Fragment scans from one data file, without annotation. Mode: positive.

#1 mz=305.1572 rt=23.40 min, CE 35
strong (>30%): 287.1273 305.1573 180.1020 246.0761
medium (5-30%): 261.1309 287.1100 126.0219 166.0863 263.8897 276.8970 264.0532 281.9010 287.2006 212.2370 286.1311 287.2373 217.1061 284.1640 281.8781 288.0872 164.9204
weak (<5%): 245.1653 282.0104 261.2211 231.1746 288.1297 173.0804 229.1587

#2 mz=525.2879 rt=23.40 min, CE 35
strong (>30%): 525.3098
medium (5-30%): 525.3492

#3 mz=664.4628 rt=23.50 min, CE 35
strong (>30%): 648.4702 648.4012 535.3343 277.2238 535.2818 321.2520 277.2046
medium (5-30%): 603.4380 321.2281 559.4080 603.3756 559.3531 309.1994 536.3372 544.4129 353.2281 233.1953 265.1716 278.2267 447.2749 303.2403 255.1654 299.1937 515.3786 235.1380 343.2214 647.3157 279.1654

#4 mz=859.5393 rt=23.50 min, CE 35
strong (>30%): 859.5385
medium (5-30%): 773.4292
weak (<5%): 595.3298 507.2774 733.3984 787.4456 611.3256

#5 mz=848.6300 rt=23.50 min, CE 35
strong (>30%): 780.5507 781.5540
medium (5-30%): 789.4803 831.6067 790.6119 705.4777 790.4876 832.6119
weak (<5%): 502.3289 789.5756 635.3836 592.2252 291.2164 478.3296 349.2585 407.3007 465.3425 782.5634 575.5023 417.3728 788.4693 802.5232 504.3448 721.4783 503.3321 666.6169 523.3849 706.4802

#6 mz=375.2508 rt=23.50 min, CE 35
strong (>30%): 249.1097 296.1257
medium (5-30%): 331.1725 250.1131
weak (<5%): 248.1020 359.2063 334.0949 335.1670 290.1487 164.9203 127.0364 289.1414 304.1642 317.2090 375.2507 317.1726 287.1464 171.0781 155.0679 306.8947

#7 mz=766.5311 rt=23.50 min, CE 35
strong (>30%): 749.5430 749.4571
medium (5-30%): 750.5467 291.2401 750.4602 335.2684 623.3928 291.2194 705.5130
weak (<5%): 623.3280 705.4338 335.2428 661.4829 247.2112 309.1994

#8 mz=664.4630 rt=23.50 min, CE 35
strong (>30%): 647.4673
medium (5-30%): 648.4701 648.4012 277.2238 535.3343 647.5206 535.2819
weak (<5%): 321.2521 277.2045 603.4378 559.4082 321.2281 603.3760 559.3523 309.1992 544.4126 353.2278 233.1952

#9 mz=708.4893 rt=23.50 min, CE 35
strong (>30%): 691.4960 691.4199
medium (5-30%): 692.5002 277.2237 692.4236 579.3629 579.3040 321.2520 277.2044
weak (<5%): 588.4424 588.3832 321.2280 647.4664 353.2270 603.4372 265.1704

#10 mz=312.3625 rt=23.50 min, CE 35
strong (>30%): 312.3402

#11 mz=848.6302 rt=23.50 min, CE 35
strong (>30%): 831.6058 705.4780
medium (5-30%): 832.6107 635.3847 349.2582 291.2164 407.3002 465.3419 523.3837 417.3726 581.4253 706.4817 789.4605
weak (<5%): 579.3374 291.2329 639.4668 283.2629 832.5312

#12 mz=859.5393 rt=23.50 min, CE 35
strong (>30%): 859.5383
medium (5-30%): 773.4289
weak (<5%): 595.3295 507.2771 787.4457 611.3247 733.3973

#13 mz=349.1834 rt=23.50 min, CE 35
strong (>30%): 291.2294 349.1833
medium (5-30%): 328.1901 331.1539 292.2327 305.1569 340.2088 327.1843
weak (<5%): 331.1898 331.2264 331.1349 291.1569 261.1327 326.8796 331.2621 326.8399 340.7106 227.1039 309.1734 240.1112 291.1203 224.1281

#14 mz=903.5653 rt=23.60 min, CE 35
strong (>30%): 903.5646
weak (<5%): 817.4550 639.3555 551.3034

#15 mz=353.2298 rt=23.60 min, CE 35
strong (>30%): 274.1323 281.1803 241.1106 281.1604
medium (5-30%): 241.0949 273.1392 282.1836
weak (<5%): 273.1203 189.0583 282.1637 269.0173 329.9302 242.1136 272.1349

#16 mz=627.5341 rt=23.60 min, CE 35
strong (>30%): 341.3157
medium (5-30%): 342.3193 342.2928 341.3371
weak (<5%): 269.2335 395.3295 203.1839 269.2149 568.2494 343.2740 568.1935 395.2966 485.3665 343.2474 285.2865 485.3216

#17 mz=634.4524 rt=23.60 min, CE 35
strong (>30%): 618.4582 618.3929 491.3048 291.2403 335.2686
medium (5-30%): 491.2588 291.2195 335.2430 573.4249 529.3958 573.3671 617.3135 529.3446 309.1994 247.2117 317.2570 492.3084 265.1719 235.1386 279.1663 299.1938
weak (<5%): 221.1429 492.2626 309.1775 255.1655 485.3639 292.2431 599.4381

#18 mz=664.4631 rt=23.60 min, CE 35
strong (>30%): 647.4671 647.3983
medium (5-30%): 648.4702 648.4013 277.2236 535.3333 544.4125 321.2510 535.2821
weak (<5%): 277.2041 647.3520 603.4349 265.1708 544.3615

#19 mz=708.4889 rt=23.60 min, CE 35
strong (>30%): 691.4201
medium (5-30%): 692.5004 692.4235 277.2237 579.3629 579.3045 321.2520 277.2043 647.4674
weak (<5%): 603.4376 321.2282 647.3981 353.2284 588.4425 603.3751 233.1950 309.1988 559.4041 559.3543 691.3690 299.1725

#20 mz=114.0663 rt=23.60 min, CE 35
strong (>30%): 85.9339
weak (<5%): 92.4765

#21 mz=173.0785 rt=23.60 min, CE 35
strong (>30%): 131.9328 130.9695
medium (5-30%): 148.9807 149.9441 132.0838 145.1046 155.0774 114.0573 131.0885 154.0900 95.0619 145.0680 96.0461 133.0662 128.0731
weak (<5%): 108.0422 151.0271 144.0992 92.0384 146.0632 156.0688 137.0739 159.1080 166.9913 146.0997 130.0421 156.1058 130.0888

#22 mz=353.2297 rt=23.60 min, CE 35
strong (>30%): 241.1105 241.0948 281.1802
medium (5-30%): 281.1603 273.1393 189.0583 273.1201 242.1140 272.1354
weak (<5%): 242.0991 269.0012 189.0475

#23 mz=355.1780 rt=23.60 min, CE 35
strong (>30%): 285.0096 331.9160 275.1472 185.0107 241.0733 274.1438 313.9053
medium (5-30%): 332.9165 337.2554 170.9950 199.0263 189.0056 286.0095 227.1279 203.0212 337.1664 268.9786 266.9995 211.0262 314.9058 327.2011 276.1596 225.0419 263.2370 239.0576 355.1775 103.0754
weak (<5%): 174.9900

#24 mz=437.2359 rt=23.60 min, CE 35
strong (>30%): 437.2357
medium (5-30%): 418.2649 427.7980 416.2421 419.2682 288.9218
weak (<5%): 239.1489 428.2994 421.3516 409.2261 323.0263 393.2110 421.3156 419.1205 428.2622 414.0902 260.9801 391.2151 356.9304

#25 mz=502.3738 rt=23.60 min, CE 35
strong (>30%): 485.3213
medium (5-30%): 486.3701 486.3251 359.2184 359.1897 485.2919
weak (<5%): 360.2214 299.0702 291.2397 484.2590

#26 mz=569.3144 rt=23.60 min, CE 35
strong (>30%): 569.3392
medium (5-30%): 569.3834
weak (<5%): 569.2824

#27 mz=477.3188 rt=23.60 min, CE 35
strong (>30%): 337.1620 477.3186
medium (5-30%): 339.2293 459.2778 460.2821 377.1934 433.2559 351.1411 199.0940 341.3050 338.1656 419.2263 215.0889 419.2788 389.1780 243.1204 417.2972 433.2047
weak (<5%): 419.2546 349.1832 378.1991 434.1984 459.3432 459.1118 345.1520 301.1609 331.1725 302.1753

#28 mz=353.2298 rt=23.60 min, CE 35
strong (>30%): 274.1514
medium (5-30%): 281.1804 241.1106 273.1391
weak (<5%): 241.0950 273.1201 272.1355 189.0586 281.1604 282.1837 242.1140 273.0573 269.0186

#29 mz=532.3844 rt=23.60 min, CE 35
strong (>30%): 515.3296
medium (5-30%): 516.3826 403.2472 403.2131 516.3336
weak (<5%): 321.2521 515.2973 404.2506 321.2282 277.2238 404.2166

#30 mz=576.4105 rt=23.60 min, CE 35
strong (>30%): 560.4117 560.3558 447.2760 447.2359 277.2238
medium (5-30%): 277.2045 321.2520 448.2792 515.3788 321.2280 471.3498 448.2398 515.3296 255.1652 278.2265
weak (<5%): 235.1384 359.2182 265.2591 323.1938 221.1432 265.1711 403.2446 303.2402 309.1998 541.3934 365.2795 177.1147 322.2547
